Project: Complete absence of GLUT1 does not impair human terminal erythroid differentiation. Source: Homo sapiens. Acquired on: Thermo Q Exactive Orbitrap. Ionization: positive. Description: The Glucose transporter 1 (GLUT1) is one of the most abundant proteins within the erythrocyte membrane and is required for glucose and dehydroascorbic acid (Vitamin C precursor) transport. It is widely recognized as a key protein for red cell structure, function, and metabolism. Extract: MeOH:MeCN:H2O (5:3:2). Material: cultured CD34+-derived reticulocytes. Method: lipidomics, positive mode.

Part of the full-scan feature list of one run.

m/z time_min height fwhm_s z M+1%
175.0642 3.22 3.1e4 33 - -
203.0877 3.22 2.3e4 14 - -
1116.2428 3.22 2.1e4 22 - -
484.1557 3.24 9.0e4 30 1 25
839.6964 3.24 6.4e4 7 - -
263.0916 3.26 5.4e4 33 - -
244.0606 3.26 4.9e4 31 - -
261.0881 3.26 4.0e4 39 - -
201.9757 3.26 3.4e4 26 - -
220.0942 3.26 3.3e4 27 - -
219.1269 3.26 3.0e4 33 - -
175.9547 3.26 2.3e4 24 - -
202.9943 3.26 2.3e4 16 - -
198.0802 3.26 2.2e4 18 - -
282.1227 3.26 2.1e4 10 - -
391.2580 3.26 1.8e4 8 - -
216.9813 3.29 3.7e4 38 - -
664.6977 3.29 2.8e4 5 - -
222.0650 3.29 2.8e4 26 - -
507.2861 3.29 2.2e4 8 - -
451.3437 3.29 2.0e4 7 - -
221.2224 3.31 4.0e4 27 - -
145.1336 3.31 2.7e4 50 - -
183.0617 3.31 1.9e4 8 - -
478.1389 3.31 1.8e4 10 - -
601.4868 3.33 6.7e4 34 - -
264.2731 3.33 2.5e4 29 - -
217.1113 3.35 2.9e4 30 - -
158.1177 3.35 2.2e4 14 - -
339.2895 3.35 2.2e4 10 - -
380.1833 3.35 2.1e4 10 - -
466.1452 3.37 5.0e4 30 - -
906.2597 3.37 4.0e4 9 - -
315.1798 3.37 1.9e4 12 - -
602.4885 3.39 3.1e4 26 - -
204.9951 3.39 2.8e4 37 - -
500.1297 3.39 2.7e4 25 - -
980.2777 3.42 3.4e4 29 - -
236.0726 3.42 3.1e4 29 - -
526.2032 3.42 2.7e4 24 - -
